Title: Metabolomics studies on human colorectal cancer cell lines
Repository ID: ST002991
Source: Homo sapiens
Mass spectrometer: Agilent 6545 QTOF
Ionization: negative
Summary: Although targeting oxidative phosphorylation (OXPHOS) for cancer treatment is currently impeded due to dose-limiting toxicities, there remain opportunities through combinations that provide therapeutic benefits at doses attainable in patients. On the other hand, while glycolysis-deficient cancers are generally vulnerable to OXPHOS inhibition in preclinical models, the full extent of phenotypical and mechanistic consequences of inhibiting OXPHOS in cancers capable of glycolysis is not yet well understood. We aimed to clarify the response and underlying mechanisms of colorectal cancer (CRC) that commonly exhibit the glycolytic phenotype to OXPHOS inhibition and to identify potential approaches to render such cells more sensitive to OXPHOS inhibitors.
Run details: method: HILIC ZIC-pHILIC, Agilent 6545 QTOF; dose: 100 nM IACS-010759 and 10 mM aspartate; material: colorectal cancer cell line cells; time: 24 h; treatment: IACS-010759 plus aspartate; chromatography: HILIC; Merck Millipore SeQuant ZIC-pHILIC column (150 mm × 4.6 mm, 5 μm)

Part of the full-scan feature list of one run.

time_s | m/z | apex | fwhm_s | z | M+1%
1019 | 444.994 | 2.2e3 | 3 | - | -
1019 | 680.223 | 2.0e3 | 12 | - | -
1021 | 168.043 | 8.0e3 | 26 | - | -
1021 | 328.128 | 4.6e3 | 16 | - | -
1021 | 850.248 | 2.5e3 | 11 | 1 | 35
1021 | 872.229 | 2.5e3 | 11 | 1 | 33
1021 | 280.037 | 2.0e3 | 6 | - | -
1021 | 498.146 | 2.6e3 | 14 | - | -
1021 | 667.180 | 2.3e3 | 12 | - | -
1022 | 1067.044 | 5.2e3 | 20 | 1 | 33
1022 | 293.117 | 4.7e3 | 12 | - | -
1022 | 100.041 | 3.7e3 | 21 | - | -
1022 | 519.143 | 3.0e3 | 14 | - | -
1023 | 129.038 | 1.0e4 | 24 | - | -
1023 | 560.899 | 8.0e3 | 6 | - | -
1023 | 520.130 | 5.1e3 | 14 | - | -
1023 | 689.165 | 3.1e3 | 13 | 1 | 37
1023 | 193.035 | 2.7e3 | 20 | - | -
1024 | 293.098 | 8.1e3 | 15 | - | -
1024 | 85.030 | 6.2e3 | 37 | - | -
1024 | 147.029 | 5.6e3 | 6 | - | -
1024 | 129.053 | 5.3e3 | 24 | - | -
1024 | 85.041 | 3.3e3 | 39 | - | -
1025 | 148.065 | 8.3e3 | 25 | - | -
1025 | 130.065 | 4.7e3 | 18 | - | -
1025 | 688.178 | 2.2e3 | 14 | - | -
1025 | 292.114 | 9.3e3 | 14 | - | -
1025 | 337.062 | 8.5e3 | 13 | - | -
1025 | 527.095 | 3.2e3 | 12 | - | -
1025 | 711.145 | 2.9e3 | 13 | - | -
1025 | 320.011 | 2.5e3 | 22 | - | -
1026 | 337.082 | 4.7e3 | 14 | 1 | 19
1026 | 359.065 | 4.2e3 | 7 | - | -
1026 | 528.081 | 3.3e3 | 12 | - | -
1027 | 130.051 | 8.3e3 | 18 | - | -
1027 | 617.043 | 2.0e3 | 5 | - | -
1027 | 359.044 | 7.5e3 | 12 | - | -
1027 | 336.078 | 6.6e3 | 16 | - | -
1027 | 292.134 | 4.9e3 | 16 | - | -
1027 | 129.019 | 4.5e3 | 24 | - | -
